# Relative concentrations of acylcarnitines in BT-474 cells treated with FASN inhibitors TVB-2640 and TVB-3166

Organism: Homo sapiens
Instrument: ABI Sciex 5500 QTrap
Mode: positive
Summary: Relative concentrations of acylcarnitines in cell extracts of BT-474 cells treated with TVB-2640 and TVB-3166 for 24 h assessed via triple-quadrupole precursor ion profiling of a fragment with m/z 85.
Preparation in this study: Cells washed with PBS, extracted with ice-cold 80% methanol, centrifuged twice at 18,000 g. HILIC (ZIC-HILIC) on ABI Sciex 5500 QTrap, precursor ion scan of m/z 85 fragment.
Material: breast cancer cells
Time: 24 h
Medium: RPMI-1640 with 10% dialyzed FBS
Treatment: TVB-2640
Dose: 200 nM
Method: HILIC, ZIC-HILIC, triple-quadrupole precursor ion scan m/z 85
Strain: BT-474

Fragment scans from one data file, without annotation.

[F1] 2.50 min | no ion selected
Mass|RelativeIntensity
350.3|278
246.6|444
246.3|1000
246.1|722
245.4|222
220.4|222
218.3|333
218.1|333
211.2|222
204.4|778
204.2|278
204.0|278
192.8|333
188.0|222

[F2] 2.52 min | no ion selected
Mass|RelativeIntensity
419.4|211
274.4|316
246.2|1000
245.9|526
227.9|158
227.7|158
211.1|211
210.2|211
204.4|263
204.1|211
203.9|421
197.9|158
193.2|316
192.9|158

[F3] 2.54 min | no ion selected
Mass|RelativeIntensity
400.2|138
275.4|138
274.6|207
274.4|138
274.1|172
247.3|241
246.5|759
246.2|1000
232.2|138
210.0|138
209.8|138
203.8|138
197.4|103
192.9|207

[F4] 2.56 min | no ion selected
Mass|RelativeIntensity
401.4|208
275.5|292
274.4|375
274.1|208
247.2|250
246.4|917
246.2|1000
245.9|667
218.4|167
212.8|167
204.3|167
203.9|208
193.8|167
192.9|500

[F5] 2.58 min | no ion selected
Mass|RelativeIntensity
338.3|200
274.5|200
247.6|400
247.1|250
246.6|750
246.4|1000
246.2|950
245.9|800
239.0|200
211.5|200
210.9|200
210.4|200
203.8|200
192.9|250

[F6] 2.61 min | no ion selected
Mass|RelativeIntensity
285.1|143
274.6|114
274.4|143
274.2|343
247.0|114
246.5|1000
246.2|943
238.9|114
218.2|229
203.8|143
193.4|114
193.2|86
192.9|86
189.6|86

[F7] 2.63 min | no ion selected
Mass|RelativeIntensity
262.1|98
252.5|98
247.4|195
247.1|98
246.5|634
246.2|1000
228.5|73
209.1|73
204.5|98
204.1|73
197.5|73
197.2|73
193.0|98
192.8|122

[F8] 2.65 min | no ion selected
Mass|RelativeIntensity
426.6|98
253.1|78
247.4|118
247.0|78
246.4|1000
246.1|882
239.2|98
232.6|78
228.4|78
228.1|157
219.1|78
218.6|98
204.1|137
186.2|78

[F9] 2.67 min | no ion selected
Mass|RelativeIntensity
341.2|79
274.3|95
247.6|79
247.3|111
247.1|95
246.4|920
246.1|1000
245.9|571
228.3|127
226.5|79
218.2|79
217.9|79
193.0|143
191.6|63

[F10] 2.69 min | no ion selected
Mass|RelativeIntensity
380.3|68
300.4|57
274.5|68
247.7|114
247.4|136
247.2|68
246.4|716
246.2|1000
241.4|45
232.1|45
218.2|148
217.9|57
204.2|57
193.2|68

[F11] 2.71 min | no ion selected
Mass|RelativeIntensity
247.4|119
247.1|95
246.4|1000
246.1|810
245.9|690
232.2|95
221.2|83
220.2|583
220.0|583
219.2|95
218.6|107
218.2|226
218.0|179
204.2|107

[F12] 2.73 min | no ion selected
Mass|RelativeIntensity
260.2|56
247.1|47
246.2|353
221.2|54
220.9|51
220.2|1000
219.9|872
218.4|47
218.1|54
217.9|30
205.2|28
202.4|47
202.1|49
201.9|58

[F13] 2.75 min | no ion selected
Mass|RelativeIntensity
247.3|52
247.0|41
246.3|409
246.0|435
244.4|43
244.0|52
221.5|49
221.2|67
220.2|1000
218.3|41
218.1|43
205.3|35
202.3|43
202.1|67

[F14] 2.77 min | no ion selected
Mass|RelativeIntensity
247.2|68
246.4|635
246.1|642
245.1|68
244.4|115
244.2|216
244.0|115
232.3|74
220.1|1000
218.2|101
204.4|74
204.2|95
202.3|95
202.1|101

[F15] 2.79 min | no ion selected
Mass|RelativeIntensity
246.3|1000
246.1|698
244.2|642
243.9|170
232.3|189
231.9|283
220.3|490
220.1|547
219.8|358
218.4|189
204.3|321
203.9|358
203.9|170
202.3|113

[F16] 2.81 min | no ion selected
Mass|RelativeIntensity
361.8|790
246.4|684
246.1|1000
245.9|895
244.4|790
244.2|842
244.0|947
232.5|790
232.1|1000
220.2|526
204.3|737
204.1|842
203.9|631
202.0|631

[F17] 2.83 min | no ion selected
Mass|RelativeIntensity
246.4|280
245.9|180
244.4|220
244.1|340
243.9|300
232.1|1000
231.9|580
218.4|200
217.9|180
204.6|120
204.4|180
204.2|220
204.0|200
203.8|240

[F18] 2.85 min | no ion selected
Mass|RelativeIntensity
246.0|167
244.2|167
244.0|167
233.1|111
232.3|1000
232.0|685
231.8|407
218.4|130
218.1|130
204.5|130
204.2|481
203.9|222
202.2|111
190.3|93

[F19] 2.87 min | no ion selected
Mass|RelativeIntensity
246.1|137
244.2|110
233.4|164
233.1|110
232.2|1000
218.4|110
218.1|96
217.9|96
204.5|137
204.3|219
204.0|233
193.1|82
192.9|82
192.7|68

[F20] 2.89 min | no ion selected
Mass|RelativeIntensity
262.1|97
232.3|1000
232.1|1000
231.8|653
219.2|83
218.3|111
218.0|83
210.0|69
204.3|153
204.0|236
203.8|111
201.9|69
193.3|97
193.0|69

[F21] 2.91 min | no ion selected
Mass|RelativeIntensity
268.0|95
233.4|122
232.3|892
232.1|1000
231.7|149
220.1|95
218.2|95
217.9|108
204.2|270
203.9|297
202.4|68
193.2|95
193.1|81
192.8|81

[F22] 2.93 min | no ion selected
Mass|RelativeIntensity
233.2|97
232.9|113
232.4|726
232.1|1000
231.9|693
218.4|177
218.2|129
218.0|194
204.2|129
204.0|419
193.3|129
193.1|113
192.9|97
188.2|177

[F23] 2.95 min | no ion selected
Mass|RelativeIntensity
233.2|74
233.0|148
232.3|852
232.0|1000
218.2|185
218.0|204
217.8|148
211.2|93
204.4|148
204.1|111
202.0|74
193.6|167
193.3|93
192.9|333

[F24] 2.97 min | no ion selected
Mass|RelativeIntensity
262.3|140
232.4|721
232.1|1000
218.3|209
218.0|140
209.9|140
205.3|140
204.3|558
204.1|674
203.8|558
194.9|116
193.0|256
192.8|163
189.5|116

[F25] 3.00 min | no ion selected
Mass|RelativeIntensity
268.2|318
232.5|1000
232.3|954
232.0|954
218.3|318
218.0|409
209.9|273
205.3|318
204.3|909
204.2|818
203.9|727
193.2|545
193.1|500
192.9|500

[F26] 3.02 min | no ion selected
Mass|RelativeIntensity
262.2|227
232.3|818
232.1|955
218.3|318
218.1|773
211.0|227
210.2|318
209.9|182
205.0|227
204.4|455
204.0|1000
202.3|182
193.3|545
192.9|864

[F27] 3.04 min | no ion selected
Mass|RelativeIntensity
294.0|259
268.2|333
233.5|259
232.1|629
218.3|444
218.0|259
210.1|222
209.9|333
204.4|1000
204.2|777
203.9|518
193.3|629
193.1|556
192.9|667

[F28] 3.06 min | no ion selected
Mass|RelativeIntensity
268.1|265
232.3|412
232.1|353
218.4|206
218.2|353
217.9|323
204.3|559
204.1|1000
203.7|177
202.2|177
194.1|177
193.3|353
193.0|500
192.7|206

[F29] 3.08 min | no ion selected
Mass|RelativeIntensity
268.2|343
267.9|200
233.4|171
232.3|200
232.1|257
218.8|229
218.1|286
211.2|171
204.3|628
204.1|743
203.9|600
193.4|457
193.2|486
192.9|1000

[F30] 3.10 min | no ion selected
Mass|RelativeIntensity
294.0|240
268.1|600
267.9|400
218.3|560
218.0|440
210.1|360
204.4|920
204.1|720
202.4|200
202.2|200
193.1|1000
192.8|760
192.6|200
189.7|240
